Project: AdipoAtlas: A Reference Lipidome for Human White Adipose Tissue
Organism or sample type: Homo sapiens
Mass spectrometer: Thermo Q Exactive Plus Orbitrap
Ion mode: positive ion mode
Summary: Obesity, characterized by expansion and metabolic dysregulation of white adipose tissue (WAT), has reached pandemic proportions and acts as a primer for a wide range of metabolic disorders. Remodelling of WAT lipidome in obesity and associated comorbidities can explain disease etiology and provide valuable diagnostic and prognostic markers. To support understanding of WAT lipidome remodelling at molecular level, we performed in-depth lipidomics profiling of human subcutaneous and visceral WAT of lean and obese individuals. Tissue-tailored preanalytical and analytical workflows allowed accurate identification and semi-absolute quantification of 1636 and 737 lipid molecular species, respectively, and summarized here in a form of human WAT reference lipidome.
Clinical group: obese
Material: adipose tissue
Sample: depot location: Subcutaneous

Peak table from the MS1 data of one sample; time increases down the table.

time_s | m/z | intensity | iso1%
365 | 1118.005 | 1.5e6 | -
365 | 1116.364 | 1.3e6 | -
365 | 1064.975 | 1.3e6 | -
365 | 1000.018 | 1.3e6 | -
365 | 913.998 | 1.2e6 | -
365 | 667.989 | 1.1e6 | -
365 | 599.986 | 9.5e5 | -
365 | 1077.504 | 9.4e5 | -
365 | 841.983 | 9.1e5 | -
365 | 608.967 | 6.8e5 | -
365 | 351.215 | 5.2e5 | -
365 | 169.751 | 4.6e5 | -
366 | 829.004 | 2.6e6 | -
366 | 790.493 | 2.2e6 | -
366 | 554.973 | 1.8e6 | 45
366 | 713.008 | 1.3e6 | -
366 | 1159.006 | 1.0e6 | 128
366 | 572.956 | 6.8e5 | -
366 | 666.002 | 6.7e5 | -
366 | 636.976 | 2.6e6 | -
366 | 597.513 | 1.9e6 | -
366 | 790.462 | 1.5e6 | 58
366 | 795.010 | 1.5e6 | 69
366 | 838.572 | 1.3e6 | -
366 | 1144.033 | 1.1e6 | -
366 | 1144.367 | 1.0e6 | -
366 | 749.992 | 9.9e5 | -
366 | 612.985 | 9.4e5 | -
366 | 556.009 | 9.0e5 | -
366 | 1061.695 | 7.8e5 | 168
367 | 677.977 | 2.7e6 | -
367 | 268.986 | 2.0e6 | -
367 | 269.014 | 1.7e6 | -
367 | 877.014 | 1.6e6 | -
367 | 351.016 | 1.4e6 | -
367 | 585.986 | 1.3e6 | -
367 | 926.528 | 1.2e6 | -
367 | 186.988 | 1.1e6 | -
367 | 187.004 | 9.1e5 | -
367 | 447.020 | 7.5e5 | -
367 | 189.002 | 6.8e5 | -
367 | 994.999 | 2.2e6 | -
367 | 258.054 | 2.0e6 | -
367 | 400.078 | 1.4e6 | -
367 | 277.098 | 1.2e6 | -
367 | 754.009 | 1.2e6 | -
367 | 499.075 | 1.2e6 | -
367 | 572.967 | 7.7e5 | -
367 | 337.989 | 4.3e5 | -
368 | 831.495 | 1.5e6 | -
368 | 187.002 | 1.2e6 | -
368 | 663.081 | 1.1e6 | -
368 | 433.029 | 9.2e5 | -
369 | 747.001 | 2.3e6 | -
369 | 1077.002 | 1.9e6 | -
369 | 335.069 | 1.7e6 | -
369 | 417.072 | 1.7e6 | -
369 | 954.499 | 1.4e6 | -
369 | 436.012 | 1.2e6 | -
369 | 479.247 | 1.1e6 | -
369 | 188.002 | 6.2e5 | -
369 | 350.788 | 4.5e5 | -
369 | 444.961 | 1.6e6 | -
369 | 268.980 | 1.1e6 | -
369 | 534.637 | 1.1e6 | -
369 | 345.988 | 9.5e5 | -
369 | 581.078 | 9.5e5 | -
369 | 472.257 | 9.4e5 | -
369 | 583.999 | 8.2e5 | -
369 | 672.006 | 7.4e5 | -
369 | 841.591 | 6.7e5 | -
369 | 186.913 | 6.6e5 | -
369 | 994.013 | 5.7e5 | -
369 | 721.002 | 4.8e5 | -
370 | 350.993 | 2.2e6 | -
370 | 596.476 | 1.8e6 | -
370 | 220.167 | 1.3e6 | -
370 | 1143.588 | 8.2e5 | -
370 | 509.995 | 6.5e5 | -
370 | 255.986 | 5.7e5 | -
370 | 977.565 | 4.9e5 | -
370 | 231.084 | 2.5e6 | -
370 | 367.952 | 7.7e5 | -
370 | 741.981 | 7.2e5 | -
370 | 809.960 | 6.3e5 | -
370 | 365.017 | 6.2e5 | -
371 | 228.984 | 1.4e6 | -
371 | 490.963 | 8.9e5 | -
371 | 842.603 | 8.0e5 | -
371 | 353.976 | 7.3e5 | -
371 | 544.984 | 7.2e5 | -
371 | 326.957 | 6.0e5 | -
371 | 599.985 | 5.0e5 | -
371 | 369.950 | 4.4e5 | -
371 | 813.560 | 2.8e6 | -
371 | 978.578 | 2.3e6 | 56
371 | 894.560 | 2.0e6 | 77
371 | 1060.582 | 1.9e6 | 52
371 | 187.001 | 1.8e6 | -
371 | 818.965 | 1.8e6 | -
